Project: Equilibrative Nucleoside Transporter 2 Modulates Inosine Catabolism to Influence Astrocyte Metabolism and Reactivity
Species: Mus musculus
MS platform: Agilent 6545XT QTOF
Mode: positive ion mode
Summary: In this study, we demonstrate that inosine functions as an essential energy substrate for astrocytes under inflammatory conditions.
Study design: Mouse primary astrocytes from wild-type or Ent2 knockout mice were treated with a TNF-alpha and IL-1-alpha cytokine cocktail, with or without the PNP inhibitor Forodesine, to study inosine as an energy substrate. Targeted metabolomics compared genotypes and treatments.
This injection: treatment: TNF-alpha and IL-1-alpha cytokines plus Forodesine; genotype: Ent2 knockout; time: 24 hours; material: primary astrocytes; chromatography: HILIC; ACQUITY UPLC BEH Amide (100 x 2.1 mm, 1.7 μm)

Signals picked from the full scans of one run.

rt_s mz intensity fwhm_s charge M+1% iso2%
319 160.901 1.9e3 6 - - -
321 137.046 3.4e4 3 1 5 -
321 387.009 5.0e3 3 1 8 7
321 349.054 1.8e3 3 - - -
321 408.991 1.8e3 4 - - -
321 371.036 2.5e3 4 1 12 -
322 227.223 5.9e3 73 - - -
323 203.150 4.7e3 4 1 10 -
327 98.985 1.8e3 5 - - -
329 428.036 4.0e4 3 1 7 1
329 136.062 3.0e3 4 - - -
332 112.051 3.6e3 4 - - -
333 179.982 1.8e3 4 - - -
333 142.027 4.0e3 3 - - -
333 164.008 1.8e3 4 - - -
336 340.080 3.0e3 3 - - -
341 728.167 1.4e4 3 1 20 10
343 262.051 1.2e5 8 1 5 -
344 184.074 3.3e6 6 1 5 -
344 86.097 2.7e5 6 1 3 -
344 125.000 2.2e5 6 1 1 1
344 98.985 4.1e4 6 - - -
344 166.063 3.0e4 6 1 4 -
344 104.107 2.3e4 6 1 6 -
344 80.974 6.6e3 6 - - -
344 367.140 1.8e5 4 1 6 1
344 427.105 1.1e4 4 1 10 -
344 286.087 6.6e3 8 1 13 -
344 202.977 1.8e3 8 - - -
345 206.056 1.7e4 6 1 4 -
345 222.029 1.3e4 6 1 6 6
345 264.050 2.3e3 8 - - -
345 184.967 2.3e3 8 - - -
345 62.964 2.3e3 6 - - -
345 389.121 1.7e3 4 - - -
345 71.073 3.2e3 6 - - -
345 146.981 2.5e3 7 - - -
346 205.154 2.1e3 11 - - -
348 340.028 1.6e3 10 - - -
352 338.075 1.9e3 5 - - -
353 508.003 4.9e4 5 1 6 -
354 529.983 6.2e3 7 1 10 -
354 545.957 5.2e3 7 1 13 7
354 258.110 1.6e3 8 - - -
355 247.094 2.2e3 6 1 18 -
356 137.065 1.7e3 11 - - -
357 119.035 1.7e3 9 - - -
357 136.062 3.1e4 9 - - -
363 130.097 8.6e3 7 1 6 -
364 116.071 1.3e4 7 1 6 -
364 175.120 9.8e4 7 1 4 -
364 158.093 2.7e3 7 - - -
365 734.864 1.6e3 3 2 74 -
365 735.115 1.6e3 3 - - -
366 129.139 2.8e3 5 - - -
366 146.165 2.4e3 5 - - -
366 112.112 1.8e3 5 - - -
367 215.223 3.0e3 6 1 14 -
369 522.930 1.7e3 3 - - -
369 484.975 6.7e3 3 1 10 -
369 506.956 1.9e3 3 - - -
370 184.073 5.5e4 6 - - -
370 262.051 3.8e3 6 - - -
370 125.000 2.3e3 7 - - -
370 189.134 2.5e3 11 - - -
372 613.161 2.4e5 4 1 17 7
373 635.140 7.4e3 5 1 21 8
373 651.114 6.4e3 4 1 18 15
381 483.991 2.3e3 4 - - -
381 301.152 1.7e3 5 - - -
382 112.051 4.4e3 7 - - -
386 375.224 8.6e3 4 1 13 -
386 130.086 4.7e3 10 - - -
387 189.160 2.2e4 7 1 9 -
388 523.997 3.6e3 5 - - -
394 171.149 1.9e3 6 - - -
395 260.197 1.6e4 6 1 10 -
397 242.642 4.3e3 6 2 24 -
397 484.276 1.7e3 6 1 25 -
400 218.149 4.8e3 5 1 9 -
406 144.102 1.1e5 6 1 5 -
406 72.081 2.1e4 7 1 11 -
407 84.081 7.0e4 7 1 4 -
407 161.129 2.4e4 6 1 7 -
411 262.177 1.9e3 20 - - -
412 215.223 6.4e3 163 - - -
413 246.182 1.5e5 5 1 7 1
414 261.174 2.0e4 19 - - -
414 129.139 5.5e3 65 - - -
414 173.074 3.1e3 21 - - -
415 112.112 3.2e3 65 - - -
417 146.165 5.5e3 63 1 9 -
417 127.123 1.9e3 170 - - -
418 230.187 7.0e3 9 - - -
418 98.096 3.7e3 87 - - -
418 142.086 5.0e3 9 1 8 -
423 357.250 1.2e4 9 1 15 -
424 141.138 2.1e3 178 - - -
428 175.144 3.0e3 9 1 11 -
429 89.108 3.4e3 87 - - -
430 298.187 2.8e3 11 1 16 -
430 118.086 2.2e3 83 - - -
430 227.223 6.4e3 254 - - -
433 158.165 4.9e3 84 - - -
435 369.249 3.0e3 10 - - -
456 624.067 1.8e3 5 - - -
457 621.319 1.0e4 4 - - -
457 998.101 8.4e3 4 1 6 -
457 997.900 8.4e3 4 1 11 -
457 621.069 3.1e3 3 - - -
457 713.075 2.9e3 4 - - -
457 1241.625 2.6e3 4 2 79 -
457 831.584 2.6e3 4 3 143 -
457 997.499 2.2e3 4 - - -
457 713.361 2.2e3 5 - - -
457 1001.295 2.0e3 3 1 74 18
457 721.360 1.8e3 3 - - -
457 713.504 1.7e3 4 - - -
457 721.075 1.6e3 4 - - -
457 709.936 1.1e5 3 1 3 -
457 710.079 1.1e5 3 1 2 -
457 828.090 1.1e5 3 1 5 -
457 993.506 8.4e4 3 1 8 1
457 710.222 8.2e4 3 1 2 -
457 828.424 7.9e4 3 1 3 -
457 993.706 7.9e4 3 1 4 1
457 709.792 7.6e4 3 1 7 -
457 827.922 7.3e4 3 3 147 -
457 993.906 5.7e4 3 1 4 -
457 993.305 5.4e4 3 1 29 2
457 710.365 5.1e4 3 1 2 -
457 994.106 3.4e4 3 1 5 -
457 709.648 2.5e4 3 1 43 -
457 827.755 2.5e4 3 1 84 6
457 710.508 2.4e4 3 1 3 -
457 993.103 1.7e4 3 - - -
457 621.445 9.4e3 4 - - -
457 621.570 7.5e3 4 - - -
457 997.699 6.0e3 4 1 34 -
457 998.301 5.7e3 4 - - -
457 998.501 3.8e3 3 - - -
457 713.218 3.5e3 4 - - -
457 831.751 3.3e3 4 1 11 -
457 621.821 2.6e3 4 - - -
457 832.086 2.4e3 4 - - -
457 712.932 2.2e3 4 - - -
457 1001.094 2.2e3 3 1 61 16
457 721.217 2.1e3 3 - - -
457 858.413 1.9e3 3 2 54 -
457 1241.375 1.8e3 4 2 149 -
457 841.084 1.6e3 3 3 79 -
458 621.193 6.1e3 4 2 70 -
458 624.192 2.0e3 4 - - -
466 246.181 2.2e3 6 - - -
469 206.152 1.9e3 17 2 29 -
482 952.410 1.6e3 21 - - -
483 779.428 1.8e3 22 - - -
483 779.611 2.2e3 22 - - -
484 952.744 1.8e3 22 - - -
485 952.522 2.1e3 22 - - -
485 952.855 1.7e3 22 - - -
487 779.520 2.1e3 21 - - -
487 779.702 1.7e3 25 - - -
526 685.280 2.8e3 15 - - -
527 343.144 8.4e3 14 2 31 -
528 510.196 3.4e3 13 1 18 -
528 176.092 4.9e3 15 1 8 -
623 224.128 4.8e3 256 - - -
746 97.065 1.6e3 150 - - -
747 201.102 3.1e3 93 - - -
761 223.977 1.9e3 89 - - -
773 123.081 1.7e3 144 - - -
780 116.107 8.5e3 94 - - -
800 122.081 1.9e3 246 - - -
